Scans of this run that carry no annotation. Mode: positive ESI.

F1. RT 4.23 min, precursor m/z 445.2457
strong (>30%): 429.1353
medium (5-30%): 360.3588 362.8900 385.0778 387.0216 418.9296 427.0336 428.2348 436.8410
weak (<5%): 327.0423 341.2581 361.1398 373.0731 409.7133

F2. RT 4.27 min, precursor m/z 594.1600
strong (>30%): 577.2471
medium (5-30%): 330.1498 453.0271 508.9286 512.9424 532.3405 534.9083 535.8674 536.8831 558.1959 576.5179 585.4366
weak (<5%): 537.5206 549.5850

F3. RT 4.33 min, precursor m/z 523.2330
strong (>30%): 462.8344 465.2050 505.2724
medium (5-30%): 425.1191 440.9702 447.1378 463.8647 473.2517 476.5642 477.3775 479.1447 486.8733 497.2532 512.1068

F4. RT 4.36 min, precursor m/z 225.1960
strong (>30%): 197.0961 225.1963
medium (5-30%): 100.1119 165.0699 166.9573
weak (<5%): 105.0334 143.1178

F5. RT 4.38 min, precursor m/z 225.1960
strong (>30%): 197.1953 207.1201
medium (5-30%): 99.0787 127.1245 161.1314 165.2000 166.1725 184.1169 198.0958
weak (<5%): 101.1151 113.1365 169.1843 208.2209

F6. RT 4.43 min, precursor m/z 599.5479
strong (>30%): 460.3830 487.3960
medium (5-30%): 140.0697 348.2479 461.3668 486.4411 488.4808 546.9149 599.5560
weak (<5%): 298.1690 374.2288 385.3454 515.0280 541.3952

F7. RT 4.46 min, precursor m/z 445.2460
strong (>30%): 429.0869
medium (5-30%): 333.1842 359.9977 362.9072 373.0447 385.0415 385.8226 386.9580 388.9362 409.2802 428.1401 436.7115
weak (<5%): 342.8570 427.0127

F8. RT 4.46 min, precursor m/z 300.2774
strong (>30%): 140.1434 300.2776
medium (5-30%): 263.7332
weak (<5%): 123.1169 244.2152 291.7644

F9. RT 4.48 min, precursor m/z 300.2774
strong (>30%): 140.1225 263.9144
medium (5-30%): 291.8715
weak (<5%): 219.0862 240.2127 241.0785 264.8951 282.3089 283.2021

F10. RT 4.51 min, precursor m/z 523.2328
strong (>30%): 465.1765
medium (5-30%): 464.3431 476.1947 479.2723 505.1624
weak (<5%): 345.2366 422.7588 436.8169 438.0241 440.9986 444.8929 463.2283 465.8167 517.3652

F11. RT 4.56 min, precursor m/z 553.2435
strong (>30%): 495.1942
medium (5-30%): 470.7589 493.0396 494.1951 506.4458 513.1469 544.2564 544.9842
weak (<5%): 333.2563 468.1558 480.0512 502.2847 507.2279 536.8988

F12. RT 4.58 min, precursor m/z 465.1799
strong (>30%): 387.1700 433.1801
medium (5-30%): 409.1602
weak (<5%): 331.2033 377.2294 388.2881 405.1178 407.3303 420.9559 424.2096 434.2220 447.2404 448.1877 456.3758

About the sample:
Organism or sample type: Homo sapiens
MS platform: LTQ Orbitrap Velos
Treatment: Zika virus infection
Material: cultured cells (lipid extract)
Method: positive ion mode lipidomics, LC-MS/MS
Time: 24 h post infection
Strain: Huh7 cell line
Title: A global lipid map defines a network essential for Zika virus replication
